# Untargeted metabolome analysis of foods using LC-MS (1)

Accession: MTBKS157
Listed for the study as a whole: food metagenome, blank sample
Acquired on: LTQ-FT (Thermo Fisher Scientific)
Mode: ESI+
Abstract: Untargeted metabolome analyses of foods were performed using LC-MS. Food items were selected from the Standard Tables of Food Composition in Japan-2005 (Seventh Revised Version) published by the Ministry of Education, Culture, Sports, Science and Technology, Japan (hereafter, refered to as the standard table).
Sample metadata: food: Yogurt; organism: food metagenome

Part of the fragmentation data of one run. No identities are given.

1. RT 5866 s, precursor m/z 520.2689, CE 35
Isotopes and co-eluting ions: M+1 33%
m/z	293.1207	369.0881	370.0955	383.4180	384.2354	489.3964	490.2264	503.5598
intensity	2	5	9	2	4	36	100	3

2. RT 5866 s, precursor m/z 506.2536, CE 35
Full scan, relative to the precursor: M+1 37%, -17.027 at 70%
m/z	152.9480	161.0941	211.1421	223.2429	265.9291	321.6551	333.1410	387.3658	389.3549	410.0707	429.2811	439.1246	448.9395	459.2651	460.9716	484.5736	489.9516	490.8024
intensity	2	2	2	2	2	2	2	4	3	2	2	3	3	3	3	2	100	2

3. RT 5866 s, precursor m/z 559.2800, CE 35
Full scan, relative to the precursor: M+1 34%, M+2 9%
m/z	177.0873	223.1639	236.9651	278.9477	293.0866	340.8123	383.2430	386.2018	417.3776	449.4305	455.3965	485.5241	489.3160	491.4970	509.5893	541.4401	542.6422
intensity	4	2	5	2	2	5	13	4	5	2	1	1	100	3	8	13	1

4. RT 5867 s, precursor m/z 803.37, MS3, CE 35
m/z	310.4872	595.3129	611.3818	699.2951	759.3836
intensity	29	40	13	53	100

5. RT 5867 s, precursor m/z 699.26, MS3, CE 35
m/z	225.2425	286.5385	373.2955	471.1122	576.6187	595.3329	655.3734
intensity	20	18	100	65	84	90	31

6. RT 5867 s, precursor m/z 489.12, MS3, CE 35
m/z	153.9306	164.9419	170.1421	185.0651	206.9217	209.0772	215.1254	225.1383	228.9527	233.0423	247.1290	264.5958	293.1191	339.3074	368.5788	369.2383	383.2296
intensity	15	6	7	27	9	21	5	5	11	5	40	17	39	26	7	39	100

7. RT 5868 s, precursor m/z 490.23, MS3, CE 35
m/z	185.1141	207.1256	208.0428	209.5715	226.1401	228.7065	230.0184	232.8214	234.1940	248.2589	293.0046	294.2384	369.1069	370.2330	383.2072	384.2891
intensity	26	25	13	15	32	52	53	39	26	25	19	48	67	58	59	100

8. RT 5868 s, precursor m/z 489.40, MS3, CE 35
m/z	210.5228	263.0017	382.6302	383.2727	384.0775
intensity	100	100	83	100	85

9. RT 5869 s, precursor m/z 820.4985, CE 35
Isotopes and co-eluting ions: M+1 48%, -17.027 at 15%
m/z	267.3294	311.2177	313.0419	329.3502	505.4578	567.2388	575.2881	595.1351	637.1611	655.5149	671.3735	699.2260	802.8640	803.5049
intensity	2	4	2	3	4	11	3	13	5	4	10	60	38	100

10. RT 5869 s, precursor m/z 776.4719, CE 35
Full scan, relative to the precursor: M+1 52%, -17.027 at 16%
m/z	264.8866	309.1581	329.3177	407.4094	477.3441	478.1515	507.3358	522.7516	551.4888	612.3024	638.3275	655.1704	656.3334	673.3111	703.2227	716.1098	759.3221	760.3787
intensity	2	3	10	2	3	3	4	2	11	3	3	65	73	3	2	4	73	100

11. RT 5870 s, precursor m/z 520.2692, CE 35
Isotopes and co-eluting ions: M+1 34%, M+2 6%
m/z	209.1368	250.0421	293.1664	294.0715	368.9453	370.0924	383.1679	384.2753	485.2939	489.3387	490.2386	503.3839
intensity	1	2	2	1	3	9	1	6	1	30	100	3

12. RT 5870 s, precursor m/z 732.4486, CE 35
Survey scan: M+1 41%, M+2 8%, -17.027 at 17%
m/z	217.0280	337.1581	419.3955	507.0382	523.3423	547.6151	567.0175	596.4965	610.5860	611.2780	671.0302	714.8499	715.4925
intensity	3	16	7	10	3	4	2	8	14	89	4	25	100

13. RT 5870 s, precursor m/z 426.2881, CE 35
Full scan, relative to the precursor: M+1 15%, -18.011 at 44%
m/z	139.1664	260.0354	269.7806	283.1667	311.2051	337.2168	361.2767	377.1648	379.1435	380.3629	382.4212	383.3331	387.9551	391.0103	395.4290	408.2576	409.3876	415.9396
intensity	7	15	6	7	14	5	7	11	5	14	15	7	6	13	19	100	6	13

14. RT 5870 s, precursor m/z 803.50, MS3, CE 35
m/z	255.4325	270.9789	309.6980	329.4647	489.2925	505.4366	507.6060	521.0624	551.4667	567.4060	583.0970	595.5760	611.4185	699.4001	715.1732	759.0845
intensity	10	2	4	7	7	12	11	3	6	7	7	5	1	100	4	2

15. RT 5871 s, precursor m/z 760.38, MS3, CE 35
m/z	416.2742	420.2619	445.3526	461.1169	463.4424	478.2383	524.3956	567.5223	609.3591	611.7097	612.4568	637.1322	638.2730	654.0578	655.1584	656.3928	672.4161	742.5372
intensity	5	10	8	5	10	8	4	4	4	6	27	3	7	9	50	100	5	18

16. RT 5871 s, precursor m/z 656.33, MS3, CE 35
m/z	199.1162	225.3438	234.8278	263.5568	270.0948	278.5685	324.3676	328.9494	353.5523	356.3046	402.2332	418.2261	420.4568	447.4550	448.5521	508.4992	551.2571	552.3106
intensity	8	9	12	5	8	9	11	3	5	7	6	15	5	12	8	6	33	100

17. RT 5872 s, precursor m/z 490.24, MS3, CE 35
m/z	155.0973	174.2149	185.2735	209.1682	210.2677	228.9296	230.1223	231.0080	247.6854	263.0316	265.0721	266.2300	294.1448	368.0663	369.0360	370.2748	383.3283	384.1999
intensity	5	12	5	13	7	15	10	12	7	20	14	7	22	9	6	30	50	100

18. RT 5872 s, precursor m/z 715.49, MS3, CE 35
m/z	251.1522	269.2087	310.9666	313.1292	329.2095	373.3470	397.1111	417.2079	419.5024	447.2827	504.9279	507.2905	521.0883	522.7302	531.8716	567.4517	611.2724	697.2717
intensity	2	5	2	2	7	1	4	2	1	3	5	32	3	2	4	2	100	2

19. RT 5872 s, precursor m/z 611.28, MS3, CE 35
m/z	223.1422	234.9464	268.8882	295.4048	297.3948	310.9599	313.0302	329.2772	353.4291	373.2426	401.1317	403.3851	417.0055	463.3719	489.3149	505.4734	507.2606	522.8965
intensity	2	6	4	4	2	4	12	1	2	14	10	6	4	11	3	1	100	2

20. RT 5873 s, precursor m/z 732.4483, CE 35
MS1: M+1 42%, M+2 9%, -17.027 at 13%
m/z	311.2152	329.1140	356.9852	373.4069	415.2352	459.4542	477.1008	479.2557	489.7472	505.0320	507.1831	521.1031	523.0775	578.5696	611.1938	626.8097	649.6328	715.2641
intensity	2	3	1	1	1	1	2	2	1	1	3	2	2	2	61	2	2	100

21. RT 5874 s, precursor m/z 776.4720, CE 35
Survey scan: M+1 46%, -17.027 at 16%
m/z	309.3384	329.3846	330.1856	373.2471	471.0943	477.2693	506.7288	523.1909	551.2557	552.2083	611.3295	612.2883	655.3165	656.3012	715.0866	742.0305	759.3737	760.3408
intensity	4	10	4	3	3	3	3	2	5	2	7	2	76	86	3	2	94	100

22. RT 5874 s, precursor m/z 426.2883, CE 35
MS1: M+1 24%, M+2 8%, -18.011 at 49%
m/z	143.1245	146.8540	213.2072	271.3326	328.1824	366.3352	373.1384	377.0565	380.7873	381.6956	385.3311	390.3543	391.1405	395.0872	396.1086	408.0965	409.0944	412.6704
intensity	7	7	6	14	8	10	23	16	6	29	22	6	23	9	6	100	12	13

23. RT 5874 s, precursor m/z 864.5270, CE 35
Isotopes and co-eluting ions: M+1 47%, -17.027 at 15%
m/z	279.0512	329.2072	330.9387	355.0338	470.8777	476.8311	488.9692	549.0828	611.1487	639.3907	661.6660	699.6725	743.3859	759.3074	775.9620	803.0974	829.3926	847.3008
intensity	5	13	5	4	3	5	4	4	6	9	6	5	82	8	3	5	4	100

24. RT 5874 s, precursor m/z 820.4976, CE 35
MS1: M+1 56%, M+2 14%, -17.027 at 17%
m/z	327.2713	330.7282	415.8248	417.3564	419.2499	477.2784	549.3510	567.4534	595.1019	596.3812	611.8096	699.3127	700.3580	759.3326	760.2117	786.1043	803.3051	804.4007
intensity	4	3	5	6	3	10	3	4	7	5	9	52	29	3	4	9	100	66

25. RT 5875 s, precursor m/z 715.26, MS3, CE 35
m/z	237.1424	307.1343	373.2249	440.8277	459.5100	463.1902	507.2091	522.9496	593.3812	611.4062	671.3181
intensity	4	11	5	2	4	3	6	1	7	100	2

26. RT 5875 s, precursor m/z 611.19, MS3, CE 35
m/z	309.0997	313.5392	359.3354	367.7698	507.0589
intensity	19	47	24	11	100

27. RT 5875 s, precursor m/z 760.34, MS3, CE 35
m/z	227.0292	238.9109	241.0147	266.0506	295.2214	327.3599	329.3319	356.6177	373.2526	478.5851	503.1815	520.2347	524.2761	551.1894	552.2003	608.9550	655.1832	656.3349
intensity	6	2	2	5	4	3	17	3	11	7	3	4	11	13	5	3	100	79

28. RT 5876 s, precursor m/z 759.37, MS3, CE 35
m/z	325.4003	329.2189	655.2758
intensity	19	32	100

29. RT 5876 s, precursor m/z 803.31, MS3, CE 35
m/z	251.3554	311.6928	319.3698	353.5870	477.3356	595.4294	609.0818	628.4323	655.3652	699.3126	785.1517
intensity	5	5	11	25	28	23	14	18	6	100	29

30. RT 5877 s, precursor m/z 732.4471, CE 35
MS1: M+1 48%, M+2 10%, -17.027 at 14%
m/z	264.7296	309.1949	329.1976	477.1807	507.2566	567.3111	593.1859	611.1971	700.3787	713.8161	715.2288
intensity	1	1	2	3	8	1	1	78	1	4	100
